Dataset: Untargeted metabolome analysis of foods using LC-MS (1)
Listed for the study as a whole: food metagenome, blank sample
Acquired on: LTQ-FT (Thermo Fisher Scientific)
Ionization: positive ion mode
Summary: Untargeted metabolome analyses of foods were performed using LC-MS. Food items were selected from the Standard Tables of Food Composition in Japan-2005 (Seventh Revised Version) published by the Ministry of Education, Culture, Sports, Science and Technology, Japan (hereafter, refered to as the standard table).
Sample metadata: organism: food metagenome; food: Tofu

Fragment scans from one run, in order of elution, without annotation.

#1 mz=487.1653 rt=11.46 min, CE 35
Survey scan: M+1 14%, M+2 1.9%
strong (>30%): 324.983
medium (5-30%): 315.064 307.091 410.871 271.093 144.975
weak (<5%): 406.176 306.282

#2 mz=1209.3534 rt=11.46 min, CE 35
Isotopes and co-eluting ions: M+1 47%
strong (>30%): 614.257

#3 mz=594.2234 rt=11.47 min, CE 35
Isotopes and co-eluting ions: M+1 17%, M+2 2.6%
strong (>30%): 324.966 343.010
medium (5-30%): 342.325 432.116 324.271 486.812 288.782
weak (<5%): 306.992 271.050 505.081

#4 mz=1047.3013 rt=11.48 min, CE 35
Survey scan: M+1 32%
strong (>30%): 885.591 662.340 381.272

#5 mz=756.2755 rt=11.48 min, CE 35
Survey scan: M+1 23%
strong (>30%): 487.043 324.818 504.962
medium (5-30%): 486.340 504.278 594.178
weak (<5%): 271.263 252.314 343.027 288.684 306.808

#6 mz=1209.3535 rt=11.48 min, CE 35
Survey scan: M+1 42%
strong (>30%): 728.924

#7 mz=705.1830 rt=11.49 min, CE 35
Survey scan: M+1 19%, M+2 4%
strong (>30%): 543.187
medium (5-30%): 544.170

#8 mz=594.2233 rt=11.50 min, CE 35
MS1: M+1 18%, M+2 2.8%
strong (>30%): 324.873 342.919
medium (5-30%): 342.120 324.218 432.070 288.924 270.950
weak (<5%): 486.833 504.616

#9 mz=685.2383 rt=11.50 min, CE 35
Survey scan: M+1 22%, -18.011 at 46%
strong (>30%): 486.820 504.932 666.872 645.643 648.708
medium (5-30%): 600.940 488.138 579.761 543.327

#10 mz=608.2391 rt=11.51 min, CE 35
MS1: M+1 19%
strong (>30%): 325.023 356.869
medium (5-30%): 518.861 342.827 531.681 445.500 288.711 342.074 446.133 194.929 250.958 162.979 336.167 299.153 487.100 216.057
weak (<5%): 245.220 302.952

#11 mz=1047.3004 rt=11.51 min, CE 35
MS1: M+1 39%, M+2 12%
strong (>30%): 424.751 625.508 975.087 971.327

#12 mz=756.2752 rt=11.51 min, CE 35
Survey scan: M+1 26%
strong (>30%): 486.825 324.775 504.772
medium (5-30%): 342.870 594.087
weak (<5%): 469.086 271.043 306.981 288.911

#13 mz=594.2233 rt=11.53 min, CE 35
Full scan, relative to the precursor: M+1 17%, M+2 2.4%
strong (>30%): 324.981 342.953
medium (5-30%): 342.306 432.114 288.927 324.233 306.870 486.755
weak (<5%): 504.487 270.896 341.249

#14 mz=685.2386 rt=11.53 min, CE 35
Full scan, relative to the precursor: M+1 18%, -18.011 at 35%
strong (>30%): 486.967 504.934 325.158
medium (5-30%): 648.623 649.253 666.912 505.861 529.287 504.099 468.304 324.101 415.220

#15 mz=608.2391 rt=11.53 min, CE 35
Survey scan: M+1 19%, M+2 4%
strong (>30%): 342.783 324.697 518.860
medium (5-30%): 306.754 356.876 445.417 446.187 289.045 271.069
weak (<5%): 487.130 356.028 443.522 266.310 420.268 194.888 286.997 325.367 428.386

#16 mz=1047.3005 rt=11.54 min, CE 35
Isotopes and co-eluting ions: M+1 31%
strong (>30%): 1026.520

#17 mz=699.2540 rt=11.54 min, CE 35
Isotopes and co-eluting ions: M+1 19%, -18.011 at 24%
strong (>30%): 680.619 324.712 440.201 486.969

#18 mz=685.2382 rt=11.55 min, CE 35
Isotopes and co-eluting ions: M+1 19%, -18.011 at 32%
strong (>30%): 486.979
medium (5-30%): 666.922 504.950 342.874 324.902 649.095 507.301
weak (<5%): 487.784

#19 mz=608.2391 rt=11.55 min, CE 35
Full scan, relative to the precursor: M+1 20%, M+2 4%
strong (>30%): 324.899 342.885
medium (5-30%): 356.068 194.983 184.811 428.286 505.000 445.243 571.945 380.312 357.049 592.429
weak (<5%): 519.287 446.240 265.793

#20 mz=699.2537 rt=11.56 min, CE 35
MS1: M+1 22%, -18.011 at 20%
strong (>30%): 537.142 518.995 680.852
medium (5-30%): 356.677 681.622

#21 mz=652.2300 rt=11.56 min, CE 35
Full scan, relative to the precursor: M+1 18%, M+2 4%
strong (>30%): 324.826 342.953
medium (5-30%): 489.998 342.296 288.917 306.756
weak (<5%): 270.935 486.735

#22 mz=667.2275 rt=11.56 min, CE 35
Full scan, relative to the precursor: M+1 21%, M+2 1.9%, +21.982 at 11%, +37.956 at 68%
strong (>30%): 486.443 324.757 648.610 649.372 504.972 630.710 464.012
medium (5-30%): 487.596 520.166 342.955 543.499 518.998 517.629 504.278
weak (<5%): 469.160

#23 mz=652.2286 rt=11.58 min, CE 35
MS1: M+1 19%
strong (>30%): 325.015 342.900 489.937
medium (5-30%): 324.391 342.226 288.941 504.166
weak (<5%): 271.014 323.270 450.654 486.704

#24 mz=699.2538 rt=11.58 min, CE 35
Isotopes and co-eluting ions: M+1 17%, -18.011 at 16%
strong (>30%): 680.817 486.811
medium (5-30%): 388.273 357.164 537.040 306.837 325.190 341.716

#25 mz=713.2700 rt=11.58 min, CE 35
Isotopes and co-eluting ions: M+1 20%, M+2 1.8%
strong (>30%): 357.043 356.320 518.938
medium (5-30%): 430.196 711.369 648.636 527.622 534.136 532.327

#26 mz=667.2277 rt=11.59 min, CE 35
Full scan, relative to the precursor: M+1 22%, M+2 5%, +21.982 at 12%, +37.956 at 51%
strong (>30%): 486.492 649.045 325.113 504.875 342.831
medium (5-30%): 519.882 648.309 487.235 356.683 519.240

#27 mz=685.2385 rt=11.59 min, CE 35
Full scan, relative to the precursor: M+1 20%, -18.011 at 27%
strong (>30%): 457.249 569.935 386.830

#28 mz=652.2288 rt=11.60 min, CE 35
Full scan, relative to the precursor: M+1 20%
strong (>30%): 324.808 342.874
medium (5-30%): 489.825 342.089 270.866 486.746

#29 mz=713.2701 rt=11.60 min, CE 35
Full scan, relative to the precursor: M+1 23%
strong (>30%): 518.689 527.283 356.829
medium (5-30%): 324.965 534.732 543.433 460.018 209.186 404.141 565.246 431.242 528.248 479.163 487.050 549.901 430.286
weak (<5%): 544.337 532.291

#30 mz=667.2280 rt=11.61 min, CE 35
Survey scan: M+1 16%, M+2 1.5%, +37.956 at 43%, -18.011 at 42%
strong (>30%): 648.754 325.003
medium (5-30%): 306.870 343.032 504.899 487.081 518.817 254.263 630.709 194.950
weak (<5%): 569.335 451.011 271.042

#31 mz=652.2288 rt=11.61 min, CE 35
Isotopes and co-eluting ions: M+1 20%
strong (>30%): 324.887 325.837 342.777 343.951
medium (5-30%): 491.176 489.995 290.247 504.860 306.879 469.761
weak (<5%): 323.875 307.987 305.996 230.053

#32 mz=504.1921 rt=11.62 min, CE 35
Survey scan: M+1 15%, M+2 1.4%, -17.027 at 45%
strong (>30%): 148.004
weak (<5%): 431.493

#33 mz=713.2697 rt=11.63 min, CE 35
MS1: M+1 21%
strong (>30%): 356.813 518.714
medium (5-30%): 527.207 430.340 324.846 543.540 528.389 544.706 694.930
weak (<5%): 335.726 207.010

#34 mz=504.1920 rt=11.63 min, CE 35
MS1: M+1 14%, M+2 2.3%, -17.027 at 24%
strong (>30%): 148.054
weak (<5%): 485.495 439.249

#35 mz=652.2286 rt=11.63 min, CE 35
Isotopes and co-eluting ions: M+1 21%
strong (>30%): 324.842 342.819 325.881 343.807
medium (5-30%): 490.948 270.994 288.992 451.879 489.244 486.919 276.974 487.770
weak (<5%): 293.725 489.983 504.801 450.767 449.439 503.997

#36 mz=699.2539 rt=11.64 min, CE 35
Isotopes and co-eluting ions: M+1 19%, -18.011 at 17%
strong (>30%): 221.471 605.334 489.004 520.386

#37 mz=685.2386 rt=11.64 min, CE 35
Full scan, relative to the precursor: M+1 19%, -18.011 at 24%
strong (>30%): 506.587 428.733 200.865 639.291

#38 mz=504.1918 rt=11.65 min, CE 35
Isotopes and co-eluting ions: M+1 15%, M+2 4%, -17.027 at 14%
strong (>30%): 147.990

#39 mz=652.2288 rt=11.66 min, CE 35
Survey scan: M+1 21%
strong (>30%): 325.909 324.868 343.778 342.708 491.016
medium (5-30%): 290.089 270.993 308.060 288.833 241.107 342.054 307.229 322.653 594.048
weak (<5%): 311.144 434.259 487.922 241.805

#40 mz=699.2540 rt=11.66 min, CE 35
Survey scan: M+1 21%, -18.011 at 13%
strong (>30%): 357.767 253.864 361.188
medium (5-30%): 538.458 282.913

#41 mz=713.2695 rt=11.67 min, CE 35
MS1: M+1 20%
strong (>30%): 356.397 357.153 518.841 534.134 519.605 527.142 473.914 643.469
medium (5-30%): 544.302

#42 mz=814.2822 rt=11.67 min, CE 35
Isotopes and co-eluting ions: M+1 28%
strong (>30%): 486.766 324.870 652.112
medium (5-30%): 504.883 342.710 322.825
weak (<5%): 306.950 666.963 487.438 258.903 311.729 472.265 310.136

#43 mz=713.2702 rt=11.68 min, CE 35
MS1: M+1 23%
strong (>30%): 543.439 552.559 345.186 544.958
medium (5-30%): 501.450 357.072 325.296

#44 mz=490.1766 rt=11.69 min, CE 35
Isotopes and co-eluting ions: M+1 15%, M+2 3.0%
strong (>30%): 147.993
medium (5-30%): 356.148 194.953 356.990
weak (<5%): 454.113 471.745 159.121

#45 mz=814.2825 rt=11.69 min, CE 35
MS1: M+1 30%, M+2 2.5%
strong (>30%): 486.872 324.900 652.048 504.725
medium (5-30%): 342.928 288.925
weak (<5%): 306.364 307.067 651.407

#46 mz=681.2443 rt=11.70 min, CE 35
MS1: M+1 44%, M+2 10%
strong (>30%): 325.209 486.797
medium (5-30%): 356.744 545.548 415.034 579.536 519.040 591.144

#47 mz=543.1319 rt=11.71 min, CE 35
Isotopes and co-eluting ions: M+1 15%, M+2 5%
strong (>30%): 381.181

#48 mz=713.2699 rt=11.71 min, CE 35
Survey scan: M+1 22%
strong (>30%): 461.701 529.304 356.847 543.453 462.305
medium (5-30%): 520.187 485.955 370.955

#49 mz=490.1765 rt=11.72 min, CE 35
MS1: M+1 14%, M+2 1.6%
strong (>30%): 147.981
medium (5-30%): 194.848

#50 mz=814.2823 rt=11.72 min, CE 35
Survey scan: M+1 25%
strong (>30%): 324.840 487.034 486.375 652.046 504.708
medium (5-30%): 342.924 450.772 505.334
weak (<5%): 458.416 288.864

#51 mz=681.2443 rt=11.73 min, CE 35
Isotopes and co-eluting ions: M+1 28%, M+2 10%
strong (>30%): 568.996 487.124 518.735 337.182 324.959
medium (5-30%): 299.162

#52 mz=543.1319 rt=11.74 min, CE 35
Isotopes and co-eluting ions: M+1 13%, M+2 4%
strong (>30%): 381.175

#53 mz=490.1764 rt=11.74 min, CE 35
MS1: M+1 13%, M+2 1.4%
strong (>30%): 148.015

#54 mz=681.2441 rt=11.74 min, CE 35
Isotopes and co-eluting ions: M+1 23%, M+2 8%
strong (>30%): 543.525 655.326 520.805 339.054
medium (5-30%): 518.746 324.694

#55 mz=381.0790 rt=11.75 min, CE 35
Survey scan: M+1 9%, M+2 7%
strong (>30%): 201.083 219.132 216.954
medium (5-30%): 301.203 321.118

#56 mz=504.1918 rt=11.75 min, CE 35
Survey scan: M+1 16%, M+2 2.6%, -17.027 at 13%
strong (>30%): 487.019 148.057 331.349 325.218
medium (5-30%): 342.726 469.102 324.216 334.201 148.972 250.839 180.973 486.109 378.137 384.996
weak (<5%): 425.264

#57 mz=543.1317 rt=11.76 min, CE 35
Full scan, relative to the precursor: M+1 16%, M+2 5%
strong (>30%): 381.124
weak (<5%): 363.184

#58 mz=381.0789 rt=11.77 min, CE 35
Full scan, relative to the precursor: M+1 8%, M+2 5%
strong (>30%): 219.093 200.959
medium (5-30%): 185.863
weak (<5%): 363.205

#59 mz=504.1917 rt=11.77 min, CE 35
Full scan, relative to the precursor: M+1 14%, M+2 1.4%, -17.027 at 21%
strong (>30%): 325.055 147.975 487.113
medium (5-30%): 486.468 342.760 385.406 450.518 228.190 453.404
weak (<5%): 435.942 180.837

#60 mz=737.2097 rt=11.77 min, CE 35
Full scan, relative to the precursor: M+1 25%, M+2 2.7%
strong (>30%): 516.978 395.129
medium (5-30%): 380.274 545.199 658.346 525.150

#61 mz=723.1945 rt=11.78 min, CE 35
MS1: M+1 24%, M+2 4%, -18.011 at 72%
strong (>30%): 379.151 380.245 453.143
medium (5-30%): 687.042 381.163 558.905 463.305 508.944 500.895 365.295 557.971 542.912 551.659
weak (<5%): 407.012

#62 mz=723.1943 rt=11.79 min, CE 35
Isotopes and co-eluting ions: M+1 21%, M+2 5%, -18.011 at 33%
strong (>30%): 379.360 585.349 407.106 562.024 380.258
medium (5-30%): 560.316 467.384 581.962 381.203 501.096

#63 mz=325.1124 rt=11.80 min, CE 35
strong (>30%): 289.027 162.862
medium (5-30%): 271.030 288.308 268.184 258.813 306.962 144.984 269.264 253.080 126.950
weak (<5%): 257.930 216.968 247.089

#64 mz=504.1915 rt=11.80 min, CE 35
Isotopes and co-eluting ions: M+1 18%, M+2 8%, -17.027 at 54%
strong (>30%): 486.882 324.964
medium (5-30%): 148.039 343.078 162.804 249.873
weak (<5%): 271.199 333.011

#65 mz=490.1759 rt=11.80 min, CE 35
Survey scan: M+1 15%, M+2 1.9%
strong (>30%): 147.938 149.009
weak (<5%): 473.152 329.054

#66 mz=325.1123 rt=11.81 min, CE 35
strong (>30%): 289.022 268.160
medium (5-30%): 270.951 162.969 269.271 306.933 258.996 144.890 252.977
weak (<5%): 258.263 223.069 247.025

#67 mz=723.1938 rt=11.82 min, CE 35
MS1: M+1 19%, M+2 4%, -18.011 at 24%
strong (>30%): 560.434 193.960
medium (5-30%): 705.327 543.259 366.148 561.255 422.672

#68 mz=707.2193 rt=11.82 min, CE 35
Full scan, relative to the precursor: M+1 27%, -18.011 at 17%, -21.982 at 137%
strong (>30%): 544.255 545.284
medium (5-30%): 543.205 526.259 365.142 527.323 525.107 381.245
weak (<5%): 382.086 364.086 546.436

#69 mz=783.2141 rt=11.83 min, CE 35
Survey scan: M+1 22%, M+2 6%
strong (>30%): 585.203 441.152 531.360 765.078 603.159 738.077
medium (5-30%): 750.783 621.034

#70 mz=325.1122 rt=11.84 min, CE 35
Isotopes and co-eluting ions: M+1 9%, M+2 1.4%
strong (>30%): 288.786
medium (5-30%): 271.086 162.903 258.874 144.968 307.068 268.163 253.064 269.266
weak (<5%): 258.104 127.021 247.078

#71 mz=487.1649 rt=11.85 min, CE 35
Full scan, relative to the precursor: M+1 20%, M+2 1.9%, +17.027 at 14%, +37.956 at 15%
strong (>30%): 324.893
medium (5-30%): 289.012 162.871 307.025 451.046
weak (<5%): 259.110 271.042 468.769

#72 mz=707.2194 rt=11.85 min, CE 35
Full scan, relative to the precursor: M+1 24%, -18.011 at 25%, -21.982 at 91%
strong (>30%): 544.325 545.248 543.166
medium (5-30%): 526.205 365.235 525.211 527.332 364.349 382.461 381.214 383.177
weak (<5%): 424.806 546.217 485.129

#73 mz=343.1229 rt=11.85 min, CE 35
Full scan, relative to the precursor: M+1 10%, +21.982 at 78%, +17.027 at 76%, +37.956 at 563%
strong (>30%): 324.901
medium (5-30%): 325.870 288.781 289.766 269.232
weak (<5%): 254.110

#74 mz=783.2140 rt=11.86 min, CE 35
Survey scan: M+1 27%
strong (>30%): 765.312 747.748
medium (5-30%): 621.315 543.481 381.210 603.161 719.163 603.763
